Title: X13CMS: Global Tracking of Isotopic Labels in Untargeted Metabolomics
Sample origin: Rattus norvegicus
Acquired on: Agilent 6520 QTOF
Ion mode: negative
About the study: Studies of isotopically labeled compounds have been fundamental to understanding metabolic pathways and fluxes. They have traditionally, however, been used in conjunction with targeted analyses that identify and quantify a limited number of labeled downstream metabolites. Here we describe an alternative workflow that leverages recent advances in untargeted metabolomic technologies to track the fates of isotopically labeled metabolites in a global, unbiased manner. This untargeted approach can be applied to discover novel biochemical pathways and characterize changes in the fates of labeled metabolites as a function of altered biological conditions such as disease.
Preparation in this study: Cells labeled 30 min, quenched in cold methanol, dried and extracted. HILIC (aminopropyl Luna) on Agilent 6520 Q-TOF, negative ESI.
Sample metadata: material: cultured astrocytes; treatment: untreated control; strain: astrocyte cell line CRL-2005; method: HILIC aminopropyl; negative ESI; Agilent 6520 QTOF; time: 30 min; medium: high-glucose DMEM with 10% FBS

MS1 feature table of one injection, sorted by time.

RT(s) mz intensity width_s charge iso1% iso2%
1178 699.662 2.8e3 22 - - -
1178 892.823 2.4e3 23 - - -
1179 845.558 2.5e3 21 - - -
1179 225.009 2.3e3 13 - - -
1180 88.041 6.1e3 61 - - -
1180 776.811 2.6e3 6 - - -
1180 692.832 2.6e3 14 - - -
1180 808.763 2.5e3 21 - - -
1180 770.932 2.4e3 23 - - -
1180 874.550 2.4e3 19 - - -
1180 877.503 2.3e3 17 - - -
1181 287.019 6.9e3 66 - - -
1181 402.939 6.3e3 65 - - -
1181 933.499 2.4e3 23 - - -
1182 458.888 3.6e3 69 - - -
1182 518.850 3.0e3 65 - - -
1182 903.531 2.9e3 29 - - -
1182 964.462 2.9e3 30 - - -
1182 712.982 2.5e3 7 - - -
1183 540.889 3.1e3 60 - - -
1183 307.007 2.9e3 37 - - -
1183 789.585 2.7e3 21 - - -
1183 694.737 2.6e3 50 - - -
1183 576.804 2.5e3 66 - - -
1183 686.894 2.4e3 28 - - -
1184 559.118 2.8e3 52 - - -
1184 652.984 2.6e3 28 - - -
1184 462.894 2.4e3 54 - - -
1184 870.619 2.3e3 20 - - -
1185 458.887 3.6e3 11 - - -
1185 1018.534 2.6e3 22 - - -
1185 963.470 2.6e3 28 - - -
1185 756.665 2.5e3 24 - - -
1185 637.794 2.3e3 36 - - -
1186 400.934 6.5e3 64 - - -
1186 617.074 2.8e3 54 - - -
1186 727.675 2.4e3 22 - - -
1186 811.702 2.4e3 18 - - -
1186 753.746 2.4e3 9 - - -
1187 754.702 3.5e3 53 - - -
1187 568.981 3.4e3 25 - - -
1187 783.685 2.8e3 8 - - -
1188 342.979 1.1e4 65 - - -
1188 876.523 2.5e3 35 - - -
1190 776.826 3.5e3 8 - - -
1190 513.026 3.3e3 55 - - -
1190 843.634 2.9e3 23 - - -
1190 903.524 2.8e3 10 - - -
1190 841.675 2.6e3 12 - - -
1190 872.610 2.5e3 35 - - -
1190 845.565 2.4e3 7 - - -
1190 811.716 2.3e3 20 - - -
1191 344.981 7.6e3 58 - - -
1191 228.066 6.5e3 73 - - -
1191 477.115 4.5e3 53 - - -
1191 839.724 3.4e3 42 - - -
1191 570.983 3.2e3 53 - - -
1191 755.709 2.9e3 27 - - -
1191 626.928 2.6e3 43 - - -
1191 812.668 2.5e3 9 - - -
1191 718.817 4.0e3 45 - - -
1191 101.071 3.6e3 67 - - -
1191 784.701 3.0e3 8 - - -
1191 808.775 2.9e3 8 - - -
1191 998.955 2.5e3 21 - - -
1191 1062.754 2.4e3 17 - - -
1192 147.065 7.5e3 63 - - -
1192 453.071 6.0e3 47 - - -
1192 779.778 4.2e3 47 - - -
1192 806.829 3.6e3 43 - - -
1192 835.807 3.1e3 32 - - -
1192 597.075 3.0e3 34 - - -
1192 865.786 2.8e3 22 - - -
1192 897.686 2.7e3 44 - - -
1192 959.561 2.5e3 26 - - -
1192 919.838 2.4e3 15 - - -
1192 783.714 2.3e3 5 - - -
1192 922.754 2.3e3 37 - - -
1193 1006.780 5.6e3 33 1 44 -
1193 511.026 4.3e3 53 - - -
1193 900.673 3.8e3 54 - - -
1193 834.836 3.6e3 11 - - -
1193 657.031 3.4e3 36 - - -
1193 1058.911 3.2e3 30 - - -
1193 539.120 3.1e3 28 - - -
1193 749.797 3.0e3 30 - - -
1193 691.838 2.8e3 33 - - -
1193 949.812 2.8e3 41 - - -
1193 775.866 2.8e3 22 - - -
1193 952.743 2.7e3 11 - - -
1193 716.975 2.5e3 13 - - -
1193 455.067 2.5e3 47 - - -
1193 652.985 2.3e3 19 - - -
1193 547.943 2.3e3 31 - - -
1194 544.942 1.2e4 40 1 15 -
1194 836.740 7.0e3 49 - - -
1194 946.825 6.3e3 33 - - -
1194 395.114 6.3e3 51 - - -
1194 774.938 4.5e3 30 - - -
1194 655.032 3.7e3 33 - - -
1194 608.893 3.7e3 48 - - -
1194 805.839 3.6e3 32 - - -
1194 746.871 3.3e3 37 - - -
1194 718.898 3.0e3 9 - - -
1194 886.870 2.8e3 24 - - -
1194 893.783 2.6e3 27 - - -
1194 862.815 2.4e3 13 - - -
1194 248.043 2.4e3 91 - - -
1195 380.889 8.7e3 53 - - -
1195 890.861 6.6e3 31 - - -
1195 898.680 5.8e3 50 - - -
1195 1056.913 3.3e3 23 - - -
1195 828.904 3.3e3 39 - - -
1195 777.847 3.3e3 23 - - -
1195 263.978 2.9e3 26 - - -
1195 748.863 2.8e3 36 - - -
1195 944.849 2.8e3 12 - - -
1195 716.963 2.5e3 13 - - -
1196 488.983 1.2e4 38 1 14 38
1196 431.025 1.1e4 38 1 17 23
1196 780.771 1.1e4 39 1 38 61
1196 602.899 8.7e3 42 - - -
1196 548.938 8.0e3 38 - - -
1196 830.907 6.9e3 29 1 48 86
1196 772.949 6.4e3 27 - - -
1196 660.856 6.2e3 39 - - -
1196 950.811 5.2e3 32 - - -
1196 291.129 4.9e3 49 - - -
1196 535.073 4.5e3 52 - - -
1196 770.947 4.0e3 21 1 50 -
1196 864.791 3.2e3 41 - - -
1196 717.902 2.7e3 25 - - -
1196 550.935 2.5e3 31 - - -
1196 404.935 2.3e3 47 - - -
1196 688.911 2.3e3 21 - - -
1197 664.854 1.1e4 38 - - -
1197 948.821 7.4e3 30 - - -
1197 714.991 4.8e3 28 - - -
1197 1004.785 4.2e3 34 1 42 -
1197 747.878 3.3e3 32 - - -
1197 809.749 3.2e3 54 - - -
1197 98.967 3.0e3 141 - - -
1197 804.834 2.9e3 34 - - -
1197 863.802 2.9e3 27 - - -
1197 947.824 2.8e3 33 - - -
1197 1116.871 2.8e3 25 - - -
1197 1072.558 2.7e3 55 - - -
1197 808.759 2.6e3 19 - - -
1197 605.902 2.6e3 32 - - -
1197 891.845 2.6e3 15 - - -
1197 225.005 2.5e3 34 - - -
1197 807.812 2.4e3 8 - - -
1197 1000.955 2.3e3 18 - - -
1197 1114.873 2.3e3 24 - - -
1198 606.896 9.7e3 38 - - -
1198 778.777 8.6e3 42 - - -
1198 182.040 5.2e3 53 - - -
1198 1008.772 4.4e3 35 - - -
1198 712.988 4.0e3 22 - - -
1198 750.795 3.8e3 43 - - -
1198 723.801 3.5e3 42 - - -
1198 692.830 3.3e3 24 - - -
1198 1064.738 3.2e3 42 - - -
1198 628.940 3.1e3 47 - - -
1198 1066.732 2.9e3 38 - - -
1198 810.740 2.8e3 29 - - -
1198 1010.764 2.8e3 47 - - -
1198 813.672 2.8e3 23 - - -
1198 871.626 2.6e3 52 - - -
1198 726.801 2.5e3 22 - - -
1198 109.040 2.4e3 54 - - -
1198 1000.947 2.4e3 9 - - -
1198 382.886 2.4e3 48 - - -
1198 808.772 2.3e3 8 - - -
1198 665.824 2.3e3 8 - - -
1199 434.852 1.1e4 59 - - -
1199 720.815 1.0e4 41 1 52 102
1199 840.723 7.8e3 46 - - -
1199 888.865 6.2e3 29 1 50 -
1199 892.832 3.8e3 24 - - -
1199 773.945 2.8e3 17 - - -
1199 958.607 2.8e3 21 - - -
1199 929.588 2.5e3 43 - - -
1199 1013.608 2.3e3 39 - - -
1200 662.857 1.2e4 38 1 28 -
1200 178.049 8.4e3 69 - - -
1200 724.794 5.5e3 30 - - -
1200 751.786 3.5e3 64 - - -
1200 835.817 3.2e3 26 - - -
1200 693.825 3.1e3 71 - - -
1200 430.030 2.7e3 26 - - -
1200 667.768 2.6e3 48 - - -
1200 867.708 2.5e3 6 - - -
1201 838.730 9.9e3 44 - - -
1201 264.972 5.2e3 50 - - -
1201 956.640 4.1e3 52 - - -
1201 954.651 3.9e3 46 - - -
1201 812.664 3.4e3 16 - - -
1201 285.094 3.0e3 17 - - -
1201 727.673 2.8e3 6 - - -
1201 695.749 2.6e3 7 - - -
1202 128.036 9.1e3 51 - - -
1202 896.691 6.5e3 44 - - -
1202 1010.619 3.3e3 44 - - -
1202 754.709 3.2e3 12 - - -
1202 755.699 3.0e3 26 - - -
1202 636.779 2.5e3 36 - - -
1203 438.847 1.2e4 54 - - -
1203 1014.600 6.0e3 48 - - -
1203 1012.608 5.8e3 47 - - -
1203 842.679 4.0e3 5 - - -
1203 958.597 2.9e3 12 - - -
1203 811.706 2.4e3 8 - - -
1204 790.577 4.2e3 30 - - -
1204 783.699 2.8e3 4 - - -
1204 959.554 2.6e3 16 - - -
1204 931.544 2.3e3 9 - - -
1205 498.802 6.2e3 54 - - -
1205 1016.585 4.6e3 46 - - -
1205 725.726 3.3e3 38 - - -
1205 901.593 2.8e3 38 - - -
1205 703.575 2.5e3 33 - - -
1205 638.780 2.4e3 45 - - -
1205 873.576 2.3e3 8 - - -
1205 1070.572 2.3e3 40 - - -
1206 668.686 9.2e3 58 1 24 -
1206 614.718 7.7e3 55 - - -
1206 550.768 7.1e3 57 - - -
1206 759.615 3.8e3 55 - - -
1206 903.531 3.6e3 13 - - -
1206 696.739 2.8e3 44 - - -
1206 961.505 2.5e3 11 - - -
1206 1074.539 2.4e3 40 - - -
1206 612.721 1.2e4 51 - - -
1206 556.760 8.0e3 55 - - -
1206 440.844 4.3e3 57 - - -
1206 616.715 3.3e3 58 - - -
1206 666.686 3.1e3 23 - - -
1206 813.661 3.1e3 16 1 81 -
1206 960.519 2.7e3 7 - - -
1206 988.541 2.6e3 35 1 100 -
1206 1188.474 2.6e3 43 - - -
1206 1017.529 2.4e3 43 - - -
1206 727.714 2.3e3 10 - - -
1207 608.726 4.7e3 54 - - -
1207 757.625 3.9e3 35 - - -
1207 731.615 3.1e3 8 - - -
1207 966.451 2.8e3 9 - - -
1207 874.541 2.8e3 23 - - -
1207 753.707 2.8e3 4 - - -
1208 672.674 9.7e3 53 1 22 -
1208 492.809 9.5e3 55 - - -
1208 787.596 4.8e3 55 - - -
1208 932.523 2.9e3 31 - - -
1209 846.551 6.5e3 51 - - -
1209 844.560 5.3e3 25 1 69 -
1209 962.473 5.2e3 37 1 66 -
1209 875.529 3.9e3 51 - - -
1209 933.493 3.8e3 22 1 91 73
1209 558.755 3.3e3 60 - - -
1209 932.502 3.0e3 14 - - -
1209 843.622 2.5e3 12 - - -
1209 901.576 2.5e3 6 - - -
1210 726.643 8.2e3 50 - - -
1210 1020.428 4.4e3 22 1 49 -
1210 758.619 4.4e3 52 - - -
1210 700.656 4.3e3 47 - - -
1210 701.637 3.9e3 14 - - -
1210 698.661 3.5e3 32 - - -
1210 960.495 3.3e3 7 - - -
1210 756.620 2.8e3 13 - - -
1210 993.430 2.3e3 12 - - -
1210 886.519 2.3e3 32 - - -
1211 902.518 1.1e4 57 1 33 -
1211 610.724 1.0e4 59 - - -
1211 788.590 9.0e3 52 - - -
1211 900.531 5.5e3 57 - - -
1211 698.669 3.6e3 13 - - -
1211 847.518 3.3e3 6 - - -
1211 760.613 2.7e3 28 1 72 -
1211 1139.337 2.4e3 15 - - -
1212 670.680 1.1e4 60 1 22 -
1212 786.598 8.8e3 50 - - -
1212 699.661 4.6e3 42 - - -
1212 880.496 4.4e3 8 - - -
1212 731.626 2.7e3 21 - - -
1213 784.612 4.9e3 5 - - -
1213 1080.380 4.8e3 32 - - -
1213 1022.420 4.8e3 30 - - -
1213 964.459 4.7e3 22 - - -
1213 877.480 3.2e3 10 - - -
1213 991.462 2.5e3 16 - - -
1214 1140.335 4.5e3 24 - - -
1214 850.471 4.3e3 9 - - -
1214 884.521 3.9e3 33 - - -
1214 372.850 3.2e3 144 - - -
1214 735.526 3.0e3 7 - - -
1214 992.443 2.4e3 8 - - -
1214 936.455 2.3e3 8 - - -
1215 674.584 5.6e3 20 - - -
1215 1138.341 5.1e3 33 - - -
1215 673.592 4.9e3 38 - - -
1215 821.480 4.8e3 25 - - -
1215 675.587 4.5e3 22 - - -
1215 1078.390 4.1e3 34 - - -
1215 1136.347 4.1e3 32 1 54 -
1215 294.841 3.8e3 70 - - -
1215 705.562 3.6e3 18 - - -
1215 1018.445 2.8e3 5 - - -
1215 74.962 2.8e3 184 - - -
1215 1432.126 2.4e3 31 - - -
1216 820.481 5.1e3 33 - - -
1216 819.488 4.8e3 30 - - -
1216 881.428 3.1e3 14 - - -
1216 937.407 2.9e3 28 1 82 -
1216 1434.127 2.4e3 24 - - -
1217 790.468 5.6e3 4 - - -
1217 644.612 5.3e3 32 - - -
1217 703.571 4.7e3 30 - - -
1217 851.463 3.6e3 20 - - -
1217 1024.404 3.3e3 19 - - -
1217 842.561 2.4e3 8 - - -
1218 733.546 4.8e3 18 - - -
1218 878.447 4.6e3 18 - - -
1218 879.446 4.5e3 34 - - -
1218 849.467 4.2e3 31 - - -
1218 1082.371 3.7e3 25 - - -
1218 734.620 2.9e3 9 - - -
1218 823.455 2.8e3 5 - - -
1218 1112.285 2.8e3 31 - - -
1218 965.418 2.7e3 7 - - -
1218 1430.135 2.7e3 22 - - -
1218 1134.344 2.4e3 36 - - -
1218 306.025 2.3e3 30 - - -
1219 704.565 5.2e3 22 - - -
1219 734.532 4.8e3 7 - - -
1219 702.572 4.3e3 23 - - -
1219 643.620 3.7e3 40 - - -
1220 818.485 3.5e3 26 - - -
1220 1113.282 3.3e3 25 1 77 65
1220 909.426 3.2e3 10 - - -
1220 966.393 3.2e3 5 - - -
1220 1076.380 2.7e3 18 - - -
1221 645.609 5.2e3 40 - - -
1221 646.591 4.4e3 9 - - -
1221 822.474 3.6e3 21 - - -
1221 1142.318 3.1e3 9 - - -
1221 965.397 2.9e3 7 - - -
1221 490.760 2.4e3 40 - - -
1221 936.416 2.4e3 9 - - -
1222 374.846 4.2e3 45 - - -
1222 731.553 4.2e3 28 - - -
1222 852.411 3.3e3 4 - - -
1222 964.426 3.2e3 13 - - -
1222 784.579 3.2e3 4 1 55 -
1222 210.064 2.5e3 35 - - -
1222 1111.289 2.3e3 25 - - -
1222 290.847 5.9e3 61 - - -
1222 234.886 5.6e3 173 - - -
1222 232.889 5.5e3 160 - - -
1222 907.433 4.1e3 16 - - -
1222 707.491 3.5e3 8 - - -
1222 967.374 2.9e3 17 - - -
1223 850.447 4.0e3 10 - - -
1223 909.410 3.5e3 21 - - -
1223 647.602 3.0e3 6 - - -
1223 735.537 2.8e3 23 - - -
1224 174.087 5.8e3 49 - - -
1224 732.542 5.2e3 16 - - -
1224 676.578 4.6e3 16 1 54 -
1224 705.536 3.2e3 5 - - -
1225 132.920 2.4e3 88 - - -
1225 1084.311 2.3e3 14 - - -
1226 851.443 3.1e3 11 - - -
1226 823.436 3.0e3 8 - - -
1226 1140.317 2.9e3 22 - - -
1227 292.844 7.6e3 62 - - -
1227 156.965 2.5e3 95 - - -
1227 969.325 2.4e3 10 - - -
1228 643.625 2.6e3 12 - - -
1228 1082.347 2.5e3 17 - - -
1228 432.805 2.3e3 41 - - -
1229 786.574 3.7e3 6 - - -
1229 884.356 3.1e3 71 - - -
1231 911.365 2.7e3 10 - - -
1231 823.473 2.4e3 8 - - -
1232 798.413 1.1e4 97 - - -
1232 970.294 5.1e3 86 - - -
1232 707.483 4.8e3 80 - - -
1232 823.405 3.9e3 62 - - -
1232 733.532 3.5e3 20 - - -
1233 1028.254 3.6e3 84 - - -
1233 883.369 3.4e3 21 - - -
1233 705.488 3.3e3 45 - - -
1234 350.802 3.1e3 57 - - -
1234 826.398 2.8e3 78 - - -
1234 914.332 2.6e3 68 - - -
1234 974.287 2.3e3 89 - - -
1236 736.461 7.5e3 88 - - -
1236 912.338 3.9e3 72 - - -
